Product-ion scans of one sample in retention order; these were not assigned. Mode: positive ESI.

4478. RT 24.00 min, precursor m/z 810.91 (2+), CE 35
308.16[34],666.16[164],680.12[799],680.96[95],722.63[178],727.76[58],728.48[37],736.34[999],737.01[733],788.16[240],789.05[52],793.36[108],794.16[88],801.65[60],994.56[71],1065.52[132],1066.58[47],1164.55[283],1165.61[148],1166.63[32],1221.52[101],1222.56[81]

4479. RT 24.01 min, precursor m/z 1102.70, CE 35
339.30[96],485.32[165],486.23[161],504.31[49],607.36[78],608.31[42],647.31[261],648.35[208],665.34[999],666.38[637],745.35[39],834.39[52],891.57[45],892.46[126],893.38[41],970.53[45],971.55[59],989.50[49],1043.44[90],1044.43[155],1083.63[179],1084.61[315]

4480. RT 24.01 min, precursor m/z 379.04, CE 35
309.99[301],310.99[999]

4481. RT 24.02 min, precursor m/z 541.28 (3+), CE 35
491.59[117],498.04[46],509.95[52],525.75[73],680.26[41],736.90[999]

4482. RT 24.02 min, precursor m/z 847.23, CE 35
308.14[127],339.15[184],347.07[440],671.40[92],680.32[210],682.47[106],702.07[107],715.73[271],716.94[277],738.34[100],751.19[92],759.19[150],772.33[999],773.21[406],813.84[178],815.77[293],819.61[97],824.05[225],827.57[151],829.24[460],830.53[201],838.10[144]

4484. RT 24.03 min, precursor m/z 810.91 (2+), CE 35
308.30[45],456.14[40],555.29[34],666.13[198],680.10[775],680.98[65],722.58[179],723.37[41],727.69[55],736.34[999],737.04[714],788.11[275],789.03[44],793.15[115],794.14[31],994.44[76],1065.46[132],1066.44[46],1164.57[258],1165.64[148],1221.59[98],1222.69[83]

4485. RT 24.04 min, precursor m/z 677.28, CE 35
490.33[40],492.34[22],520.23[380],522.21[999],538.23[55],641.38[35],645.23[141],659.14[80]

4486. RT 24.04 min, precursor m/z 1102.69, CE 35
339.23[76],391.34[41],485.33[219],486.38[211],505.47[55],514.27[37],607.21[93],608.31[43],632.36[36],647.24[311],648.38[226],665.33[999],666.40[709],891.46[87],892.43[128],893.54[41],970.48[47],971.49[82],1043.47[113],1044.37[182],1083.54[200],1084.69[330]

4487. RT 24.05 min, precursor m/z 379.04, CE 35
310.01[310],311.00[999]

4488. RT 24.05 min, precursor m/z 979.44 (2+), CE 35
317.37[476],347.20[120],396.23[322],657.44[999],712.19[669],741.45[102],753.61[166],811.41[739],817.40[421],856.41[795],883.36[844],897.44[249],898.20[429],931.14[898],933.20[474],934.92[269],947.44[405],961.42[575],1150.96[191],1225.53[304],1501.78[174]

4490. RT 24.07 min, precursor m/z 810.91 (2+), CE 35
308.27[37],666.04[199],671.14[32],680.11[775],681.10[58],722.66[223],728.16[77],736.40[999],737.10[619],788.16[301],788.96[43],792.88[65],793.55[129],801.49[41],802.20[35],994.45[50],1065.54[125],1066.57[64],1164.51[276],1165.63[152],1221.64[96],1222.57[52]

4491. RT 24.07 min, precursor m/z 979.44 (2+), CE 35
408.29[108],536.09[319],690.56[243],704.51[82],785.20[999],798.71[791],803.43[80],817.22[129],1028.46[230],1498.20[263]

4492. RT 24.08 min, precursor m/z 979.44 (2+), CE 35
666.29[295],723.94[281],749.43[162],804.02[154],810.77[290],819.93[999],848.48[689],875.20[213],891.01[646],905.02[957],913.53[654],929.57[451],930.72[381],935.34[361],947.35[195],961.39[610],1263.16[889],1324.22[542]

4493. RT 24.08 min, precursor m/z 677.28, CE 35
490.25[39],492.41[26],520.31[362],522.23[999],538.22[46],641.31[38],645.18[118],659.12[84]

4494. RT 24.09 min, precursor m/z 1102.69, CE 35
339.20[53],485.32[157],486.27[151],504.29[33],514.27[42],607.31[103],608.34[54],647.37[291],648.45[151],665.30[999],666.32[578],834.32[53],891.52[66],892.37[117],893.42[48],970.44[43],971.58[71],988.48[34],1043.43[118],1044.39[155],1083.62[184],1084.56[244]

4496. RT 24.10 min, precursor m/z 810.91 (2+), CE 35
308.24[41],666.18[213],680.29[866],722.41[106],723.05[83],727.67[90],728.39[34],736.41[999],737.11[790],780.46[32],788.10[261],793.32[90],794.08[55],801.69[57],994.30[64],995.54[36],1065.60[100],1066.61[40],1164.54[227],1165.54[138],1221.64[91],1222.55[60]

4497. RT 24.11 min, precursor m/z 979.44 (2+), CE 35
361.06[172],582.65[106],641.38[123],651.39[96],785.39[352],925.36[120],949.28[999],963.25[303],1367.04[243]

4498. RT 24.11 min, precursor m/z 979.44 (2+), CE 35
478.95[182],641.27[408],808.63[131],810.01[242],812.61[209],817.57[434],834.55[207],848.38[503],905.19[457],956.73[999]

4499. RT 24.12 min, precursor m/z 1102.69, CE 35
339.12[79],372.27[50],485.34[203],486.28[182],487.36[62],504.27[51],514.33[49],607.33[109],608.32[59],647.34[276],648.46[223],665.24[999],666.39[563],891.46[58],892.43[138],893.56[55],971.50[80],1043.41[99],1044.04[44],1044.65[104],1083.61[177],1084.59[384]

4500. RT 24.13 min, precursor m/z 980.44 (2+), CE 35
330.34[889],610.12[973],641.71[603],738.43[587],803.51[224],817.77[851],846.06[276],1104.88[899],1166.63[999],1333.37[174]

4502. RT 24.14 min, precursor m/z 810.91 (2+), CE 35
308.28[32],666.09[128],671.34[20],679.87[300],680.51[229],722.62[118],723.58[24],727.92[27],736.60[999],737.45[86],788.14[188],792.84[31],793.54[91],994.38[25],1065.41[75],1066.48[29],1164.54[169],1165.57[90],1221.59[77],1222.72[37]

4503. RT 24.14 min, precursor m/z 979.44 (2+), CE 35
453.68[97],640.29[53],641.37[999],780.49[61],786.43[81],810.24[178],811.50[193],848.49[119],851.07[122],947.03[117],961.43[84],1256.26[410],1502.74[255],1828.93[37]

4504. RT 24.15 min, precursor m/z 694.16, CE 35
293.13[111],321.38[78],336.19[145],397.22[80],466.91[230],486.22[67],500.67[73],526.59[69],536.28[175],595.53[590],596.21[299],596.86[136],625.26[83],626.14[133],643.46[208],657.52[229],658.35[295],661.27[472],662.20[94],665.02[93],675.25[999],676.22[999]

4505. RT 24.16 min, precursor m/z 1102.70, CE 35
339.24[91],485.38[225],486.34[266],487.29[67],504.27[40],607.26[98],608.33[94],647.29[212],648.30[327],665.30[863],666.43[999],731.25[42],746.47[58],891.87[84],892.55[87],893.50[90],971.42[83],989.37[79],1043.85[126],1044.46[259],1074.57[41],1084.47[648]

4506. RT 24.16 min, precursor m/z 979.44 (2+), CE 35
468.23[656],479.29[304],799.49[522],803.16[294],809.94[296],850.57[328],858.41[420],877.61[239],904.95[882],961.35[999],1406.21[281]

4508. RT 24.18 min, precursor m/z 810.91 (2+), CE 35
666.08[119],666.91[34],680.08[527],680.89[48],722.64[137],727.88[63],736.61[999],737.47[89],788.11[195],789.04[26],793.28[68],801.71[35],994.57[42],1065.55[62],1066.61[46],1164.60[135],1165.57[91],1166.53[21],1221.65[72],1222.70[41]

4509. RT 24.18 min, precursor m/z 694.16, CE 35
323.57[130],337.17[66],361.00[66],369.25[87],466.82[94],486.47[87],518.49[65],522.00[76],527.72[76],550.34[70],595.57[714],596.52[98],599.11[106],613.65[91],643.09[220],644.30[199],657.48[244],658.43[99],661.15[486],662.27[294],675.09[819],676.11[999]

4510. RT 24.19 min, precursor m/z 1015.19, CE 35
828.99[999],833.34[832],839.34[538],973.68[392]

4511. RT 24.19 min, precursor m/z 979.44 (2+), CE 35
519.96[753],731.48[199],817.25[999],883.29[431],947.33[427],1197.59[913],1500.73[513]

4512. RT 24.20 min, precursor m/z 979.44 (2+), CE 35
352.19[471],423.84[263],575.31[309],601.27[133],735.49[388],803.41[144],808.64[342],810.02[450],810.69[210],816.83[212],817.85[499],848.42[355],1079.62[339],1353.53[839],1559.67[999]

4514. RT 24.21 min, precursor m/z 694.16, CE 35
287.35[61],293.22[98],301.08[76],349.18[59],357.31[62],427.33[69],437.59[64],445.89[65],466.87[96],551.35[62],563.60[63],595.45[326],596.52[246],643.25[81],644.17[149],657.23[370],658.40[156],661.01[89],662.02[63],675.12[999],676.08[683],676.69[195]

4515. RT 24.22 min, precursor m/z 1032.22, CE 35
595.38[999],826.41[991],902.55[812]

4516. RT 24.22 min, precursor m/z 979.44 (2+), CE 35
303.06[184],479.37[580],663.56[95],799.25[195],802.60[80],808.78[345],817.34[999],893.58[490],1512.71[187]

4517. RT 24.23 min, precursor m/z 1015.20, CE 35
359.01[464],626.93[641],657.28[961],693.24[787],776.34[650],838.58[400],852.51[829],893.63[999]

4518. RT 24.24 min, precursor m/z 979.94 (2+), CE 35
346.93[391],374.34[153],466.26[148],479.28[57],645.33[70],649.79[96],683.39[132],810.59[201],817.23[999],935.28[225],946.94[29],1404.04[158]

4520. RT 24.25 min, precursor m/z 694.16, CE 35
255.76[101],256.52[32],270.12[69],287.18[137],311.48[30],344.48[31],352.97[49],356.13[77],466.77[172],517.71[56],550.93[40],595.41[305],596.65[94],614.35[42],643.06[295],644.34[61],657.43[217],658.49[122],660.22[34],661.11[172],675.18[999],676.21[691]

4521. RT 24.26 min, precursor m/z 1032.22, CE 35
1000.21[999]

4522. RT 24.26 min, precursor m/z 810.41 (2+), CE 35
308.38[26],666.11[134],666.99[27],680.07[575],681.16[50],722.63[173],727.80[31],736.57[999],737.42[132],787.90[135],788.70[107],793.25[106],794.01[30],794.62[28],801.87[48],994.41[27],1065.44[87],1066.53[51],1164.57[200],1165.61[99],1221.54[74],1222.69[59]

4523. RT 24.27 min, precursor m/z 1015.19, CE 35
339.26[416],409.55[999],507.26[292],682.22[670],981.97[226],996.24[379]

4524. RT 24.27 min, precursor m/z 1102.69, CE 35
339.28[75],391.25[51],485.34[275],486.28[160],487.32[65],504.32[55],607.43[92],608.41[93],632.41[36],647.31[340],648.31[204],665.31[999],666.31[744],891.48[91],892.39[105],893.36[49],970.51[36],971.51[82],1043.52[112],1044.50[154],1083.57[134],1084.58[352]

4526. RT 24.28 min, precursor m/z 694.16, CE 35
293.22[49],319.35[49],384.54[42],410.42[49],467.05[67],497.34[48],521.62[72],522.65[42],536.24[80],550.46[42],572.44[52],595.52[366],596.79[58],616.46[55],643.33[165],657.24[113],658.20[167],661.41[316],662.34[284],665.36[82],675.22[999],676.29[767]

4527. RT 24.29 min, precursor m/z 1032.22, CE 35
707.35[792],869.14[999]

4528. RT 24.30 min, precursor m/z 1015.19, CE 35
384.09[78],839.45[70],996.57[999]

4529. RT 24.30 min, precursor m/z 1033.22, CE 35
847.99[450],853.39[999]

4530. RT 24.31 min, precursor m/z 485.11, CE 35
146.99[716],293.04[999],309.14[26],310.84[75],321.07[419],323.01[25],326.11[32],357.87[20],361.09[27],396.72[26],424.97[676],429.51[51],443.11[298],467.01[107]

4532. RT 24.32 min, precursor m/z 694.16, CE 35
359.13[47],397.17[47],428.28[63],464.28[45],485.23[41],508.06[67],524.08[53],536.35[171],537.16[171],571.46[42],595.48[544],596.71[54],625.47[140],626.42[38],643.32[110],644.26[118],649.79[63],657.26[221],661.14[433],662.20[152],675.18[999],676.33[525]

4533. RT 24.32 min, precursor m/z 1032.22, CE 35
676.30[999]

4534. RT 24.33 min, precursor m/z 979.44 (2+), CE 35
343.23[209],347.03[279],407.00[145],507.63[446],652.82[262],768.19[514],795.40[866],802.69[248],817.25[546],826.00[483],833.61[430],847.15[265],848.99[999],891.63[958],905.19[876],948.97[199],1284.51[257],1330.86[914],1502.92[838],1560.43[438]

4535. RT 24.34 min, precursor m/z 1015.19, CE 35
754.79[161],767.48[75],779.39[116],818.35[265],883.62[312],906.59[999],997.46[136]

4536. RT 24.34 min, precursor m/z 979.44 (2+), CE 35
308.25[124],400.38[101],607.75[247],791.38[352],809.81[654],895.39[999],905.00[440],905.72[270],1502.55[162],1523.68[327],1901.36[89]

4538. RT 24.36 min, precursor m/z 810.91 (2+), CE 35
308.24[35],666.15[137],679.88[351],680.55[241],722.69[151],723.53[31],727.86[63],736.57[999],737.39[109],788.10[235],789.04[30],792.79[40],793.54[71],801.64[49],994.51[38],995.49[25],1065.48[77],1066.52[40],1164.53[170],1165.56[111],1221.55[74],1222.56[60]

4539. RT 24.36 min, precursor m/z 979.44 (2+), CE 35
281.20[468],341.41[291],422.96[310],698.48[313],728.85[253],774.48[362],809.44[269],961.46[122],1069.31[999],1149.55[216],1180.86[212],1448.46[110],1500.38[485]

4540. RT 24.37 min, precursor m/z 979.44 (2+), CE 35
810.60[952],816.61[179],848.46[452],858.17[302],874.48[999],947.19[518],961.31[472],1042.63[730],1047.79[311],1105.89[361],1559.98[125],1601.83[207]

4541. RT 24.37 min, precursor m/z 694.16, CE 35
325.10[100],347.20[113],504.46[123],509.13[105],522.22[160],536.12[857],537.22[297],595.24[716],596.47[119],631.51[153],633.29[146],634.50[125],643.11[245],644.39[350],657.27[142],658.25[223],661.18[999],662.28[601],665.05[106],666.24[114],675.21[912],676.24[791]

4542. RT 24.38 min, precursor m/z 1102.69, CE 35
339.30[68],485.37[235],486.32[162],487.37[40],504.23[50],598.44[43],607.43[99],608.38[47],647.30[265],648.29[196],665.31[999],666.39[586],891.39[70],892.45[109],893.56[43],970.55[60],971.45[74],1043.51[94],1044.47[113],1074.48[38],1083.60[154],1084.71[318]

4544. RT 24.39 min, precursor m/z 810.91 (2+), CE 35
665.84[92],666.53[77],680.09[509],680.96[36],722.66[124],723.58[23],727.55[34],736.59[999],737.49[109],788.18[188],788.96[33],793.21[56],794.06[56],801.93[31],994.36[46],1065.45[70],1066.48[39],1164.54[178],1165.53[118],1166.66[26],1221.65[87],1222.71[34]

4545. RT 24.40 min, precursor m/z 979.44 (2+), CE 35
406.45[131],456.27[288],524.56[100],542.43[118],672.37[75],697.80[619],803.59[615],808.56[189],817.20[168],819.57[999],830.28[69],848.71[274],861.23[246],905.01[636],907.24[144],947.06[390],962.43[81],966.78[367],1106.05[768],1127.51[516],1136.60[298],1392.56[101]

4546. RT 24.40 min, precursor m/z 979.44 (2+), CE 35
416.31[267],479.30[57],629.36[270],798.38[118],803.10[292],808.90[153],835.50[142],905.15[921],919.36[187],934.85[482],943.29[485],956.90[999],1157.88[73],1402.33[245],1415.09[158],1502.11[175],1510.78[198]

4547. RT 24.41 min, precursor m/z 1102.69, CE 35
339.32[79],485.31[203],486.28[145],504.30[46],607.33[103],608.40[59],632.44[39],647.39[352],648.34[177],665.31[999],666.39[647],745.30[41],891.43[86],892.42[123],893.37[71],970.50[69],971.56[69],989.45[48],1043.46[97],1044.40[168],1083.63[213],1084.60[331]

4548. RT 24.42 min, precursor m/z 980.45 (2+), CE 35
428.93[111],671.29[113],714.31[80],817.78[301],898.49[120],930.73[96],931.63[285],933.85[186],935.55[239],960.21[344],960.93[124],962.78[62],1103.82[999],1181.55[221],1508.55[73]

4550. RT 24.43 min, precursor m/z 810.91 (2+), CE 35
665.80[75],666.44[69],680.03[379],680.84[53],722.66[88],727.68[23],728.28[33],736.63[999],737.50[83],787.85[85],788.65[57],793.19[64],794.03[36],801.37[23],994.48[46],995.50[23],1065.48[66],1066.47[39],1164.60[179],1165.58[57],1221.54[62],1222.55[31]

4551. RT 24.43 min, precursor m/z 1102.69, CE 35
339.27[57],485.29[240],486.37[212],487.38[46],504.37[46],607.35[68],608.38[87],633.40[42],647.29[233],648.41[340],665.29[828],666.36[999],891.39[44],892.38[106],893.42[66],971.48[112],989.51[77],1043.57[83],1044.40[194],1074.49[56],1083.57[124],1084.69[421]

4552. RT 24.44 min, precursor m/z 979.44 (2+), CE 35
347.01[90],352.04[102],682.53[229],731.24[154],807.54[191],864.55[501],936.18[122],938.50[65],947.20[867],954.51[134],956.82[999],1502.52[166],1620.22[178]

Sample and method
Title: Comparison of leaf metabolites among spinach varieties 2
